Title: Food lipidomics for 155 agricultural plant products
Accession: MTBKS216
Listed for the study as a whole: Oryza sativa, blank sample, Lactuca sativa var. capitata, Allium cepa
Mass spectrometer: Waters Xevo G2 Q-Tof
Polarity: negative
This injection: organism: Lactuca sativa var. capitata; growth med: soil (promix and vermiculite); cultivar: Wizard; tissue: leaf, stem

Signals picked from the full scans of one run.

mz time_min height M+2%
232.765 13.72 4.2e2 -
320.720 13.72 2.0e2 -
109.042 13.72 6.2e2 -
232.758 13.73 3.0e2 -
251.997 13.73 2.1e2 -
187.859 13.73 2.0e2 -
341.042 13.74 1.7e2 -
146.933 13.74 1.6e2 -
180.844 13.75 4.6e2 -
206.977 13.75 3.4e2 -
168.908 13.75 2.4e2 -
162.839 13.75 1.9e2 -
109.038 13.76 5.4e2 -
136.864 13.76 4.5e2 -
276.742 13.76 2.2e2 -
160.840 13.76 2.2e2 -
102.950 13.76 1.6e2 -
205.936 13.78 2.1e2 -
189.852 13.79 1.9e2 -
230.774 13.80 1.9e2 -
162.837 13.80 4.7e2 -
232.761 13.80 4.7e2 -
160.842 13.80 3.9e2 -
106.043 13.80 2.0e2 -
168.905 13.82 5.0e2 -
232.768 13.82 5.1e2 -
695.475 13.82 4.1e2 -
206.972 13.82 3.0e2 -
176.842 13.83 6.2e2 -
142.885 13.83 2.9e2 -
203.938 13.83 2.4e2 -
136.053 13.83 2.1e2 -
180.834 13.83 3.6e2 -
187.863 13.83 3.5e2 -
136.859 13.83 2.6e2 -
134.988 13.83 1.7e2 -
184.918 13.84 4.1e2 -
230.763 13.84 3.2e2 -
278.736 13.84 1.7e2 -
184.950 13.85 2.1e2 -
228.979 13.85 3.3e2 -
166.911 13.85 2.5e2 -
210.947 13.85 4.5e2 -
106.040 13.85 4.1e2 -
178.979 13.85 3.0e2 -
189.858 13.86 2.6e2 -
251.997 13.86 1.6e2 -
136.863 13.87 3.1e2 -
168.887 13.87 2.5e2 -
170.886 13.87 1.5e2 -
141.870 13.88 2.2e2 -
341.045 13.88 2.3e2 -
178.976 13.89 2.8e2 -
162.839 13.89 3.2e2 -
210.897 13.90 1.6e2 -
276.747 13.91 1.9e2 -
205.938 13.91 1.7e2 -
166.909 13.91 2.1e2 -
144.882 13.92 2.3e2 -
322.715 13.93 3.4e2 -
206.967 13.93 2.2e2 -
178.977 13.93 3.1e2 -
228.981 13.94 4.2e2 -
206.973 13.94 2.4e2 -
228.976 13.95 2.1e2 -
162.840 13.95 2.9e2 -
180.840 13.95 5.3e2 -
189.851 13.95 1.7e2 -
168.883 13.95 1.6e2 -
234.755 13.96 2.4e2 -
168.901 13.97 3.2e2 -
137.008 13.97 2.5e2 -
322.711 13.97 2.1e2 -
203.938 13.97 2.0e2 -
141.872 13.97 1.6e2 -
230.768 13.97 2.3e2 -
144.879 13.97 2.9e2 -
206.973 13.98 2.7e2 -
276.740 13.99 2.4e2 -
206.976 13.99 1.7e2 -
695.460 13.99 2.1e2 -
187.863 14.00 2.7e2 -
136.864 14.01 2.8e2 -
189.860 14.01 2.4e2 -
106.044 14.01 1.9e2 -
160.840 14.01 2.6e2 -
228.977 14.01 1.7e2 -
693.442 14.01 3.3e2 -
278.737 14.01 2.8e2 -
320.709 14.01 2.5e2 -
132.866 14.03 5.9e2 -
203.943 14.03 2.8e2 -
174.951 14.03 2.1e2 -
341.049 14.03 1.9e2 -
160.845 14.03 3.5e2 -
142.883 14.03 1.8e2 -
180.838 14.04 5.9e2 -
168.904 14.04 3.0e2 -
109.041 14.04 5.4e2 -
144.876 14.04 2.0e2 -
189.855 14.05 4.4e2 -
276.745 14.05 2.4e2 -
232.762 14.06 2.5e2 -
166.908 14.06 1.6e2 -
324.712 14.06 2.5e2 -
141.869 14.06 1.8e2 -
234.770 14.06 1.5e2 -
210.952 14.07 5.1e2 -
671.455 14.07 2.3e2 -
178.974 14.08 3.5e2 -
168.898 14.08 3.2e2 -
232.768 14.08 2.8e2 -
320.717 14.08 2.6e2 -
164.835 14.08 2.1e2 -
322.721 14.08 1.5e2 -
106.042 14.08 2.3e2 -
256.952 14.09 3.3e2 -
230.766 14.09 1.7e2 -
134.036 14.10 2.4e2 -
162.843 14.10 1.7e2 -
210.949 14.10 5.4e2 -
168.888 14.11 2.6e2 -
141.870 14.11 6.6e2 -
180.841 14.12 5.0e2 -
278.743 14.12 2.1e2 -
228.982 14.12 2.6e2 -
144.885 14.13 2.3e2 -
184.916 14.13 2.1e2 -
252.999 14.13 1.6e2 -
166.908 14.13 3.3e2 -
136.861 14.13 3.2e2 -
322.715 14.13 3.2e2 -
160.836 14.13 2.0e2 -
141.864 14.13 3.1e2 -
168.906 14.13 2.2e2 -
206.975 14.14 2.7e2 -
106.040 14.14 2.4e2 -
187.862 14.15 3.0e2 -
162.839 14.15 2.9e2 -
212.890 14.15 2.0e2 -
695.466 14.15 1.9e2 -
320.713 14.16 2.0e2 -
278.736 14.16 3.0e2 -
182.955 14.16 2.4e2 -
696.461 14.17 2.0e2 -
206.975 14.18 3.1e2 -
178.979 14.18 2.6e2 -
205.935 14.18 1.7e2 -
134.863 14.18 5.5e2 -
180.836 14.18 3.8e2 -
137.008 14.18 2.1e2 -
189.857 14.19 3.1e2 -
230.771 14.19 2.3e2 -
124.051 14.20 2.1e2 -
168.890 14.20 2.2e2 -
341.054 14.20 2.2e2 -
106.039 14.21 2.0e2 -
278.741 14.21 2.9e2 -
219.849 14.21 2.3e2 -
187.861 14.21 2.2e2 -
206.967 14.21 2.2e2 -
160.843 14.22 3.5e2 -
106.044 14.22 1.8e2 -
166.906 14.23 2.3e2 -
134.863 14.23 5.2e2 -
341.048 14.24 2.9e2 -
187.858 14.24 5.5e2 -
178.977 14.24 4.6e2 -
142.884 14.24 2.6e2 -
136.864 14.25 2.8e2 -
162.843 14.26 4.3e2 -
174.956 14.26 1.6e2 -
178.980 14.26 2.5e2 -
318.723 14.26 2.0e2 -
164.839 14.26 2.0e2 -
252.995 14.27 3.4e2 -
187.860 14.27 4.6e2 -
322.710 14.28 2.4e2 -
232.764 14.28 2.4e2 -
144.879 14.28 2.1e2 -
162.839 14.28 3.1e2 -
693.444 14.28 2.0e2 -
184.921 14.28 2.6e2 -
205.935 14.28 2.5e2 -
322.717 14.31 2.5e2 -
221.833 14.31 2.2e2 -
299.000 14.31 2.1e2 -
144.882 14.31 2.0e2 -
256.962 14.31 1.9e2 -
141.866 14.31 1.6e2 -
134.866 14.31 5.8e2 -
276.739 14.31 2.4e2 -
160.845 14.31 2.2e2 -
278.736 14.31 2.4e2 -
228.980 14.31 2.3e2 -
136.863 14.31 2.2e2 -
206.974 14.32 3.7e2 -
162.841 14.32 2.8e2 -
203.945 14.32 2.2e2 -
210.949 14.32 4.9e2 -
